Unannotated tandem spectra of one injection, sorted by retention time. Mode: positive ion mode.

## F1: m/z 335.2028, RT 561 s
{177.092 100 | 191.107 23 | 159.081 22 | 231.141 22 | 137.059 18 | 189.093 18 | 213.126 18 | 81.068 12 | 157.067 12 | 189.124 12 | 109.103 12 | 163.074 11 | 99.083 9 | 201.094 9}

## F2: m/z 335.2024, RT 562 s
{177.091 100 | 137.061 30 | 191.107 29 | 159.078 22 | 213.127 18 | 231.137 17 | 215.104 16 | 69.069 15 | 189.098 15 | 163.076 15 | 178.096 15 | 109.100 13 | 229.121 10 | 171.076 9}

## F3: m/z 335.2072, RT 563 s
{177.091 100 | 137.060 44 | 163.074 18 | 171.082 17 | 215.120 17 | 178.096 16 | 231.141 15 | 213.129 15 | 159.083 15 | 189.090 15 | 191.108 15 | 69.071 12 | 71.049 11 | 127.110 10}

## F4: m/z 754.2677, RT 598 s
{171.065 100 | 231.086 35 | 172.069 21 | 177.057 7 | 85.033 6 | 339.109 6 | 253.220 6 | 232.164 5 | 83.047 4}

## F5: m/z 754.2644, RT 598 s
{171.065 100 | 231.090 37 | 85.027 16 | 172.064 15 | 177.053 9 | 232.083 5 | 111.047 5 | 339.111 5}

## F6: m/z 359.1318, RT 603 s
{346.068 100 | 341.135 14 | 323.116 12 | 255.073 11 | 345.059 9 | 347.071 8 | 331.049 7 | 256.067 6 | 245.075 6 | 331.224 6 | 271.099 6 | 150.056 5 | 269.078 5 | 227.078 5}

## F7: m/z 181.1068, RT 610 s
{107.086 100 | 93.070 65 | 135.117 49 | 121.100 37 | 91.052 37 | 95.084 35 | 163.109 29 | 105.069 25 | 81.070 23 | 79.055 21 | 139.075 18 | 77.037 18 | 119.085 17 | 121.064 15}

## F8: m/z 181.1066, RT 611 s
{107.085 100 | 135.117 58 | 93.070 57 | 121.098 42 | 79.054 38 | 95.084 32 | 91.055 31 | 81.069 27 | 119.086 25 | 105.069 17 | 163.114 17 | 77.038 13 | 94.072 10 | 109.099 10}

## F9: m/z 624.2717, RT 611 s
{177.034 100 | 179.049 76 | 145.059 35 | 495.244 32 | 308.089 31 | 392.233 24 | 349.181 21 | 496.256 15 | 306.082 14 | 299.198 13 | 606.289 11 | 180.050 10 | 331.168 8 | 162.034 8}

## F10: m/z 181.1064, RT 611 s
{107.086 100 | 135.117 57 | 93.070 57 | 121.101 38 | 91.054 35 | 105.070 28 | 95.086 26 | 79.055 24 | 81.070 19 | 77.037 18 | 163.114 17 | 145.102 15 | 121.064 13 | 97.066 13}

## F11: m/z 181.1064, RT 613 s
{107.085 100 | 93.070 84 | 135.118 62 | 121.103 49 | 79.054 36 | 91.054 36 | 105.070 31 | 163.113 29 | 95.086 28 | 81.072 21 | 69.069 20 | 119.087 17 | 121.061 14 | 77.037 14}

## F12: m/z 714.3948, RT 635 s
{315.199 100 | 316.201 24 | 297.186 20 | 331.195 16 | 366.231 12 | 257.158 8 | 259.128 7 | 241.124 7 | 349.206 7 | 298.184 6 | 97.075 6 | 273.158 6 | 313.189 6 | 285.186 6}

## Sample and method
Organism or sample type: Eremophila elderi
Acquired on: micrOTOF-Q II
Phylogenetic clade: h12
Setting: eremean
Material: leaf extract
Title: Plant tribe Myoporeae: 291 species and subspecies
